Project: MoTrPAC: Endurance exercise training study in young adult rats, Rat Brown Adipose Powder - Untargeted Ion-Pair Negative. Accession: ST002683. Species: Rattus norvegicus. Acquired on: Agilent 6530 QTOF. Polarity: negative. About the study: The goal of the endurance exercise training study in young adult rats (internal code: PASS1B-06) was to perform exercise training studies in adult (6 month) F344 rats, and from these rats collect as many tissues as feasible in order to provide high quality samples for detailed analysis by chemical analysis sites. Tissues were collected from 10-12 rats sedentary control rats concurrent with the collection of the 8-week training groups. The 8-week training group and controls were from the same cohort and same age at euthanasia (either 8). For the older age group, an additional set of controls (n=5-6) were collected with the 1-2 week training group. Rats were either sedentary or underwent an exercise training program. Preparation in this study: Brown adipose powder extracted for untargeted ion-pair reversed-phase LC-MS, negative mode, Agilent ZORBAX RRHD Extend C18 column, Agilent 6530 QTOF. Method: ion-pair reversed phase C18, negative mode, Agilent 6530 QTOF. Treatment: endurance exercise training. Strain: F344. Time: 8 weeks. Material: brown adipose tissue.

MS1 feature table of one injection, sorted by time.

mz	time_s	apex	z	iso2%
381.009	529	3.2e3	-	-
280.159	530	3.2e3	1	-
330.061	530	2.7e3	-	-
222.952	532	2.8e3	-	-
476.093	533	3.5e3	1	-
143.991	535	3.4e3	-	-
326.193	537	2.6e3	-	-
225.927	539	4.9e3	-	-
124.984	539	3.4e3	-	-
328.045	540	1.1e4	1	-
582.192	540	8.3e3	-	-
940.200	542	4.8e3	1	-
962.184	542	2.7e3	-	-
711.070	543	1.2e4	-	-
980.189	543	4.8e3	1	24
305.070	543	4.7e3	-	-
844.359	543	2.8e3	1	-
1090.754	543	2.5e3	2	-
652.172	543	2.5e3	-	-
917.222	544	3.4e3	2	-
671.075	544	3.0e3	-	-
306.075	544	2.9e3	-	-
607.110	544	2.6e3	-	-
667.064	546	7.0e3	1	56
1194.785	547	4.5e3	2	-
1166.274	548	1.1e4	1	39
1007.239	548	9.2e3	1	29
146.966	548	7.5e3	-	-
576.105	548	6.3e3	-	-
1188.257	548	5.3e3	-	-
740.086	548	2.9e3	-	-
247.057	548	2.6e3	1	-
117.019	549	1.3e4	-	-
485.102	549	1.2e4	1	-
765.159	550	7.6e3	-	-
887.098	550	5.6e3	-	-
676.062	550	4.9e3	-	-
976.195	550	3.1e3	1	-
938.176	551	6.1e3	-	-
350.037	551	6.0e3	-	-
1149.211	551	5.6e3	2	-
1043.696	551	4.7e3	2	-
338.066	551	3.7e3	-	-
250.021	551	2.5e3	-	-
730.076	552	3.0e3	-	-
939.651	553	5.1e3	1	-
308.005	553	3.6e3	-	-
988.638	553	3.4e3	-	-
1045.669	553	3.4e3	2	-
974.205	553	3.4e3	1	-
158.926	553	2.9e3	-	-
77.039	553	2.7e3	-	-
1194.863	554	1.1e4	1	-
1195.198	554	9.9e3	1	-
341.085	554	9.2e3	-	-
923.102	554	7.7e3	1	-
1124.519	554	7.2e3	1	-
1195.531	554	7.0e3	1	-
1150.686	554	6.7e3	1	-
1124.853	554	6.4e3	-	-
1045.170	554	6.4e3	1	-
120.981	554	5.5e3	-	-
519.041	554	5.4e3	-	-
1125.187	554	4.8e3	-	-
1151.188	554	4.2e3	-	-
1185.241	554	3.9e3	1	-
304.061	554	3.8e3	-	-
940.151	554	2.9e3	-	-
483.020	555	3.2e3	-	-
883.117	555	2.9e3	-	-
271.984	555	2.8e3	-	-
1171.182	556	1.3e4	1	-
1065.664	556	1.2e4	1	-
960.148	556	9.2e3	1	-
854.127	556	7.2e3	2	-
536.069	556	6.3e3	1	-
564.063	556	3.4e3	-	-
1178.667	556	2.7e3	2	-
399.047	557	8.4e3	-	-
1181.674	557	8.0e3	1	-
311.977	557	7.2e3	-	-
557.092	557	7.0e3	-	-
970.636	557	5.7e3	-	-
1076.655	557	5.3e3	-	-
1182.173	557	4.8e3	-	-
629.135	557	4.6e3	-	-
768.127	557	4.1e3	1	-
309.954	557	4.0e3	-	-
232.011	557	3.7e3	-	-
1058.158	557	3.5e3	-	-
971.141	557	3.0e3	-	-
1092.121	558	8.7e3	1	-
881.085	558	7.4e3	1	-
163.937	558	6.7e3	-	-
670.050	558	5.5e3	1	-
523.013	558	5.3e3	1	-
1114.105	558	3.2e3	1	-
1192.665	558	2.9e3	-	-
459.014	558	2.6e3	-	-
887.099	559	1.3e4	1	7
676.065	559	8.5e3	-	-
1120.116	559	5.1e3	1	-
295.007	559	4.6e3	-	-
909.083	559	4.0e3	1	-
181.947	559	3.7e3	-	-
903.067	559	3.4e3	1	-
198.919	559	3.3e3	-	-
1044.693	559	3.0e3	-	-
979.162	559	2.7e3	-	-
506.042	559	2.6e3	-	-
846.157	560	1.2e4	1	-
1057.191	560	9.5e3	-	-
1079.171	560	3.8e3	-	-
322.046	560	3.7e3	-	-
528.024	560	3.6e3	-	-
635.122	560	3.6e3	1	-
837.087	561	9.1e3	1	-
698.118	561	6.7e3	1	-
1048.123	561	6.5e3	1	85
1026.140	561	5.7e3	-	-
626.052	561	4.4e3	1	-
854.149	561	2.5e3	1	-
798.066	562	1.4e4	1	-
1009.101	562	5.9e3	1	-
622.069	562	5.7e3	1	-
987.118	562	4.0e3	-	-
820.046	562	3.6e3	-	-
689.048	562	3.6e3	-	-
1179.195	562	3.2e3	-	-
1131.103	563	7.4e3	1	19
1170.123	563	5.1e3	1	-
1028.145	563	5.0e3	1	15
672.009	563	3.1e3	-	-
1153.087	563	3.0e3	1	29
289.017	564	9.7e3	-	-
706.002	565	4.4e3	-	-
817.110	566	4.3e3	1	-
953.137	566	3.0e3	1	18
691.051	567	9.7e3	1	11
861.074	567	8.0e3	1	14
707.016	567	6.8e3	1	-
1142.119	567	4.3e3	-	-
704.042	567	3.4e3	1	-
644.030	567	3.2e3	1	-
726.030	567	2.7e3	1	-
993.114	568	5.2e3	1	-
798.013	568	4.2e3	1	-
1015.098	568	3.9e3	-	-
710.059	568	2.8e3	1	-
224.024	568	2.7e3	-	-
347.056	568	2.5e3	-	-
524.113	569	3.1e3	-	-
174.041	570	1.0e4	1	-
259.018	570	5.4e3	-	-
408.015	570	3.0e3	-	-
676.091	571	2.6e3	-	-
346.056	572	1.0e4	-	-
698.122	572	7.8e3	1	8
354.043	572	3.7e3	-	-
821.093	573	4.9e3	1	-
610.057	573	4.9e3	1	-
799.111	573	4.0e3	1	-
633.125	573	3.7e3	1	-
272.088	573	3.2e3	-	-
673.052	574	1.0e4	1	9
695.034	574	4.5e3	1	-
1177.156	574	2.9e3	1	-
467.091	575	8.2e3	1	19
225.926	575	2.8e3	-	-
217.003	576	4.4e3	-	-
703.061	576	2.9e3	-	-
161.913	576	2.6e3	-	-
640.067	577	4.1e3	1	19
749.190	578	5.6e3	1	28
404.150	578	3.3e3	-	-
791.081	579	8.8e3	1	8
750.001	579	6.1e3	1	-
834.981	579	2.8e3	1	-
704.109	579	2.5e3	1	-
1161.100	580	1.4e4	1	15
659.008	580	6.3e3	1	-
1183.081	580	5.3e3	1	-
382.101	580	4.5e3	-	-
813.063	580	3.1e3	1	-
905.127	580	2.6e3	1	-
1155.085	580	2.6e3	1	-
788.068	581	1.2e4	1	10
682.128	581	1.2e4	1	9
810.050	581	6.8e3	1	-
687.051	581	5.2e3	1	-
832.035	581	3.2e3	-	-
590.091	582	1.2e4	1	-
207.015	582	4.3e3	-	-
160.044	583	9.7e3	-	-
1001.088	583	5.6e3	1	-
115.004	583	5.2e3	-	-
1023.071	583	4.2e3	1	-
135.030	583	4.1e3	-	-
242.047	583	3.7e3	-	-
245.022	584	4.6e3	-	-
678.097	584	4.0e3	1	14
402.998	585	4.1e3	-	-
184.987	586	4.9e3	-	-
928.060	587	6.5e3	1	-
953.104	587	4.8e3	1	-
137.038	587	4.0e3	-	-
950.044	587	2.9e3	-	-
696.144	588	1.2e4	-	-
764.051	588	1.2e4	1	-
59.015	588	8.1e3	-	-
195.994	588	4.3e3	-	-
381.987	588	3.3e3	-	-
124.008	588	2.7e3	-	-
862.018	589	1.3e4	1	16
455.057	589	8.7e3	1	-
369.277	589	3.8e3	1	-
709.111	589	2.7e3	1	-
1057.953	590	7.5e3	-	-
216.910	590	4.0e3	-	-
670.048	590	3.9e3	1	-
336.860	590	2.9e3	-	-
456.808	590	2.6e3	-	-
1001.986	591	6.7e3	1	24
973.123	591	3.0e3	1	-
860.055	591	2.5e3	-	-
1121.933	591	2.5e3	-	-
194.928	592	1.2e4	-	-
904.018	592	8.0e3	1	-
760.071	592	3.7e3	-	-
800.035	592	3.4e3	1	-
806.049	593	7.0e3	-	-
424.126	593	2.7e3	-	-
1026.093	594	1.2e4	1	-
662.102	594	9.5e3	1	-
1189.113	594	4.8e3	1	-
765.068	594	4.5e3	-	-
725.097	594	3.6e3	1	-
697.147	594	3.5e3	-	-
749.095	594	2.7e3	-	-
436.957	594	2.7e3	-	-
768.102	594	2.7e3	-	-
1026.095	595	9.6e3	1	-
771.077	595	7.1e3	1	-
540.054	595	4.9e3	1	-
545.972	595	4.2e3	-	-
360.971	595	2.6e3	-	-
523.990	596	1.3e4	1	-
1135.109	596	9.3e3	1	14
787.999	596	8.5e3	1	12
1089.129	596	4.9e3	1	-
1129.095	596	3.4e3	1	-
973.001	596	3.3e3	1	-
1157.090	596	2.8e3	-	-
1193.047	597	4.5e3	1	-
530.007	597	4.0e3	-	-
594.063	597	3.8e3	1	-
969.098	597	3.6e3	1	-
891.003	597	3.5e3	1	-
637.057	597	2.8e3	-	-
897.014	598	1.3e4	1	-
532.981	598	1.0e4	-	-
1021.089	598	5.7e3	1	12
918.996	598	4.4e3	1	11
657.057	598	4.3e3	1	-
526.965	598	3.5e3	-	-
617.958	598	3.2e3	-	-
780.034	599	5.8e3	1	14
353.004	600	5.4e3	-	-
376.118	600	4.3e3	-	-
673.968	600	3.7e3	1	30
617.962	600	3.2e3	-	-
553.901	600	3.0e3	-	-
640.030	601	9.0e3	1	-
662.013	601	3.2e3	-	-
405.029	602	8.0e3	1	-
298.069	602	5.2e3	-	-
609.128	602	5.0e3	1	-
275.997	602	4.5e3	-	-
405.072	602	4.2e3	-	-
435.957	602	3.1e3	-	-
805.145	603	9.9e3	1	18
297.979	603	3.5e3	-	-
1089.185	604	7.9e3	1	-
1111.167	604	5.0e3	1	34
790.035	604	2.7e3	1	51
604.105	604	2.5e3	-	-
876.165	604	2.5e3	-	-
389.079	605	7.3e3	1	-
706.120	605	6.4e3	1	16
246.017	605	4.4e3	-	-
1051.943	606	3.4e3	-	-
791.098	606	2.9e3	1	-
720.144	606	2.5e3	1	-
457.602	607	5.0e3	2	-
938.194	608	1.1e4	1	23
493.106	608	8.0e3	1	-
605.134	608	4.4e3	1	-
617.243	608	3.7e3	1	-
960.177	608	3.5e3	1	-
280.159	608	2.6e3	-	-
871.230	610	4.1e3	1	-
644.147	612	4.1e3	1	-
141.017	612	2.7e3	-	-
942.247	613	1.3e4	1	21
455.097	613	1.2e4	1	-
399.099	613	1.1e4	1	7
338.989	613	4.4e3	-	-
964.229	613	3.6e3	1	-
143.991	613	2.6e3	-	-
124.984	615	5.3e3	-	-
467.182	615	2.9e3	1	-
726.172	616	2.6e3	1	21
225.926	617	3.2e3	-	-
422.088	618	6.4e3	-	-
326.193	619	3.6e3	-	-
443.250	622	2.9e3	1	-
345.135	624	6.3e3	-	-
289.067	624	3.0e3	-	-
694.128	625	3.5e3	1	21
271.057	625	2.5e3	-	-
388.061	626	6.1e3	1	-
410.044	626	5.0e3	-	-
495.021	626	3.1e3	-	-
653.155	626	2.6e3	1	-
629.156	626	2.4e3	-	-
481.977	627	4.2e3	-	-
832.060	627	2.7e3	1	-
521.983	628	8.5e3	1	-
971.201	628	3.1e3	1	-
493.106	631	2.7e3	-	-
462.067	632	6.2e3	1	-
486.876	633	4.1e3	-	-
172.991	633	3.1e3	-	-
130.944	633	3.1e3	-	-
571.854	633	3.0e3	-	-
484.048	633	2.9e3	1	-
515.089	634	1.2e4	1	-
713.257	634	1.1e4	1	-
600.066	634	6.9e3	1	-
896.093	634	4.6e3	1	-
509.140	634	4.0e3	1	-
685.043	634	3.2e3	-	-
795.259	634	2.7e3	1	-
798.235	635	5.4e3	1	-
874.110	635	3.6e3	1	36
401.898	635	3.4e3	-	-
883.209	635	2.6e3	-	-
594.051	635	2.5e3	-	-
634.930	636	6.5e3	1	-
719.907	636	5.8e3	1	-
316.920	636	4.2e3	-	-
804.885	636	3.6e3	1	-
512.115	636	3.5e3	-	-
628.930	636	2.6e3	-	-
612.947	637	1.4e4	1	8
504.943	637	5.6e3	1	-
589.921	637	4.0e3	-	-
465.107	637	3.8e3	-	-
550.083	637	3.0e3	-	-
549.952	637	2.9e3	-	-
528.100	637	2.9e3	-	-
1034.963	637	2.8e3	1	-
697.924	637	2.6e3	-	-
410.144	638	1.2e4	1	-
347.149	638	6.3e3	-	-
962.900	638	2.8e3	-	-
991.112	638	2.6e3	-	-
1195.932	638	2.5e3	-	-
792.946	639	7.6e3	1	-
1151.966	639	6.2e3	1	-
877.922	639	4.7e3	1	-
1173.950	639	4.1e3	1	-
701.950	639	4.0e3	1	-
786.928	639	2.5e3	-	-
720.966	639	2.5e3	-	-
1159.060	640	1.2e4	1	16
1108.003	640	1.1e4	1	16
1086.021	640	9.7e3	1	-
1129.985	640	9.1e3	1	15
782.133	640	7.4e3	1	-
679.968	640	3.7e3	1	-
1106.958	640	3.3e3	-	-
1062.994	640	2.6e3	1	-
771.118	641	3.7e3	1	-
708.124	641	3.5e3	-	-
832.099	642	3.8e3	1	-
976.087	643	6.2e3	-	-
1035.174	644	6.4e3	1	-
828.113	644	4.2e3	1	-
593.021	644	2.5e3	-	-
885.091	645	3.5e3	1	26
504.960	650	6.5e3	-	-
638.050	650	5.9e3	-	-
483.980	650	3.2e3	-	-
590.954	650	2.6e3	1	-
326.203	650	2.5e3	-	-
146.971	651	8.5e3	-	-
980.047	651	8.0e3	-	-
612.968	652	1.1e4	1	-
989.988	652	4.0e3	1	-
